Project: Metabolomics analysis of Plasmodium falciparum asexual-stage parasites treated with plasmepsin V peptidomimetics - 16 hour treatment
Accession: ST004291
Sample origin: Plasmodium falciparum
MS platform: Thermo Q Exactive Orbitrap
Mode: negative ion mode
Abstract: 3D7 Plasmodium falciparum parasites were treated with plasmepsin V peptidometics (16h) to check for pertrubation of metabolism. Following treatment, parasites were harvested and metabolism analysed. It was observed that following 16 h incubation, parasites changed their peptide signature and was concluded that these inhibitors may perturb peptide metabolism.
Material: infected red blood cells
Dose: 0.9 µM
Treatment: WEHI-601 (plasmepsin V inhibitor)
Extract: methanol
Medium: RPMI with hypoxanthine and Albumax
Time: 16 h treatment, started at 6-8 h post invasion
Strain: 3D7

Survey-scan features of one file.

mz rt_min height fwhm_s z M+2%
138.942 13.27 2.2e5 37 - -
228.099 13.27 4.8e4 15 - -
275.075 13.28 9.2e4 15 - -
182.931 13.28 8.9e4 40 - -
156.952 13.28 6.6e4 30 - -
570.268 13.28 4.8e4 106 - -
139.040 13.30 1.2e5 15 - -
430.013 13.30 5.5e4 14 - -
238.889 13.30 4.8e4 23 - -
175.072 13.32 1.2e5 17 - -
260.880 13.32 8.9e4 25 - -
340.059 13.32 7.9e4 17 - -
351.060 13.32 6.7e4 13 - -
154.062 13.32 5.2e4 31 - -
495.984 13.32 5.2e4 10 - -
533.253 13.32 5.1e4 47 - -
548.313 13.32 4.6e4 54 - -
511.958 13.33 5.7e4 11 - -
390.020 13.35 1.7e5 15 - -
266.011 13.35 6.1e4 29 - -
113.024 13.35 4.7e4 22 - -
143.035 13.37 9.6e4 25 - -
245.078 13.37 7.0e4 15 - -
157.051 13.37 4.5e4 79 - -
452.020 13.37 4.5e4 11 - -
617.356 13.38 1.2e5 17 - -
405.994 13.38 1.1e5 12 1 -
134.048 13.38 9.9e4 16 - -
384.012 13.40 2.5e5 14 - -
260.071 13.40 8.6e4 15 - -
693.121 13.40 6.2e4 11 1 -
467.995 13.40 6.1e4 12 - -
557.144 13.40 5.8e4 14 - -
172.917 13.40 4.8e4 30 - -
715.103 13.40 4.7e4 11 1 -
242.067 13.41 4.7e4 14 - -
746.060 13.41 4.5e4 9 - -
741.053 13.43 5.8e4 15 - -
1009.168 13.45 1.2e5 11 1 -
127.897 13.45 5.3e4 11 - -
158.535 13.45 5.1e4 15 - -
724.079 13.46 1.6e5 13 1 -
647.388 13.46 1.3e5 12 - -
173.046 13.46 4.8e4 20 - -
1031.151 13.48 7.0e4 11 1 -
562.036 13.49 2.4e5 13 1 -
123.902 13.49 2.2e5 106 - -
125.900 13.49 1.4e5 121 - -
778.008 13.49 4.7e4 13 - -
740.052 13.51 2.0e5 12 - -
220.887 13.51 1.7e5 25 - -
762.035 13.51 6.7e4 12 1 -
215.033 13.51 5.6e4 24 - -
700.060 13.53 2.9e5 13 1 -
873.194 13.53 7.4e4 12 - -
195.017 13.53 6.2e4 7 - -
648.391 13.53 6.2e4 9 - -
528.135 13.53 5.1e4 10 - -
760.082 13.53 4.5e4 5 - -
578.010 13.54 2.5e5 13 1 -
243.046 13.54 9.7e4 12 - -
993.660 13.54 7.7e4 8 2 -
248.033 13.54 6.7e4 13 - -
1004.648 13.54 5.8e4 4 2 -
211.084 13.54 5.6e4 13 - -
866.165 13.54 4.6e4 11 - -
756.026 13.56 8.9e4 12 - -
722.044 13.56 7.8e4 11 - -
340.966 13.56 4.9e4 10 - -
195.032 13.57 1.5e5 22 - -
392.160 13.57 5.4e4 12 - -
758.022 13.57 4.8e4 10 - -
882.141 13.59 1.0e5 10 1 -
435.136 13.59 8.2e4 12 - -
858.163 13.59 6.2e4 8 1 -
118.958 13.59 6.0e4 4 - -
139.976 13.59 5.3e4 8 - -
95.986 13.59 5.3e4 16 - -
844.185 13.61 2.2e5 11 1 -
720.063 13.61 1.5e5 11 1 43
274.994 13.61 6.1e4 7 - -
259.020 13.62 1.4e5 11 - -
391.109 13.62 1.2e5 13 - -
401.106 13.62 4.6e4 7 - -
224.056 13.64 2.2e5 19 - -
736.035 13.64 1.7e5 10 1 41
195.070 13.64 1.6e5 24 - -
195.066 13.64 1.5e5 17 - -
181.103 13.64 8.3e4 11 - -
233.007 13.64 7.0e4 12 - -
195.075 13.64 6.8e4 12 - -
261.012 13.64 6.5e4 6 - -
92.928 13.64 6.4e4 6 - -
276.986 13.65 1.4e5 10 - -
363.151 13.65 1.2e5 8 - -
241.027 13.65 1.1e5 11 - -
576.031 13.65 8.0e4 10 - -
459.066 13.65 4.7e4 4 - -
263.018 13.65 4.5e4 9 - -
282.065 13.65 4.5e4 11 - -
